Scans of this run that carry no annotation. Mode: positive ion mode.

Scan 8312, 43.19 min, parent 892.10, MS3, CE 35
#m/z	Rel. Int.
455.4462	9
708.4170	36
759.5730	10
816.1624	75
841.9401	100
856.9012	67
859.3111	18
862.8293	60
879.8580	13
881.2501	31

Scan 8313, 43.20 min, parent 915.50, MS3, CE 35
#m/z	Rel. Int.
774.6253	100
801.1221	52
829.7571	72
892.4162	50

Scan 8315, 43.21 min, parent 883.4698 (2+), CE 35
#m/z	Rel. Int.
652.5687	30
707.4247	9
734.1156	37
810.7343	9
1059.5955	32
1060.6086	16
1303.6736	42
1304.7114	22
1522.8224	100
1523.7936	66

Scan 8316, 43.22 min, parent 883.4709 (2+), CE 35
#m/z	Rel. Int.
652.3959	15
707.4005	9
733.9750	26
810.4318	5
1059.5642	25
1060.6167	5
1303.6969	36
1466.7847	4
1522.8083	100
1523.9404	7

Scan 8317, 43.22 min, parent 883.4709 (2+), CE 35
#m/z	Rel. Int.
652.4171	23
653.1516	13
734.2438	48
1059.5632	29
1060.6173	17
1303.6945	33
1304.6675	25
1522.8158	100
1523.8060	82
1524.7938	27

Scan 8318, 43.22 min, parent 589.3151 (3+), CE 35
#m/z	Rel. Int.
244.1027	10
463.1517	5
530.6742	5
652.6349	25
734.1369	23
748.1392	5
752.9332	6
753.6699	10
762.1327	100
783.6624	29

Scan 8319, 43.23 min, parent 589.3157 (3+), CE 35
#m/z	Rel. Int.
244.1726	9
652.4926	24
734.0629	25
753.0792	17
762.0316	100
783.5505	26
810.4388	4

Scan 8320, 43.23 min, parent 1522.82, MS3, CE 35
#m/z	Rel. Int.
914.6802	15
1115.7384	20
1260.7277	18
1278.7302	38
1405.7344	12
1423.8774	22
1476.8964	38
1494.8353	76
1504.8190	100
1505.8828	57

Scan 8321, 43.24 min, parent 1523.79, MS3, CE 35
#m/z	Rel. Int.
1115.5398	31
1278.8135	48
1423.8739	22
1477.7318	16
1486.9165	16
1494.7451	41
1495.7404	31
1504.7924	97
1505.7552	100
1506.7914	50

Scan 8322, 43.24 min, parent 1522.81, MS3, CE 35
#m/z	Rel. Int.
1115.5647	46
1260.7676	19
1278.7439	50
1359.9651	43
1410.0627	16
1477.9098	21
1486.7976	16
1494.9237	95
1504.9497	100
1505.8810	63

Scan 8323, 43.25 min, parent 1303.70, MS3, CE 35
#m/z	Rel. Int.
502.4018	8
695.4196	5
860.4321	11
1042.2559	8
1042.8995	20
1043.6168	7
1059.6293	61
1060.5643	100
1267.7397	7
1286.2496	32

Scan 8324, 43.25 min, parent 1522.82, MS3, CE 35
#m/z	Rel. Int.
1115.5747	35
1260.8755	24
1262.9713	25
1278.7273	38
1359.6118	21
1423.8381	21
1487.7880	20
1494.7965	100
1504.9246	94
1505.7960	49

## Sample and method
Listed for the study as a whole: food metagenome, blank sample
Instrument: LTQ-FT (Thermo Fisher Scientific)
Run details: food: Yogurt; organism: food metagenome
Title: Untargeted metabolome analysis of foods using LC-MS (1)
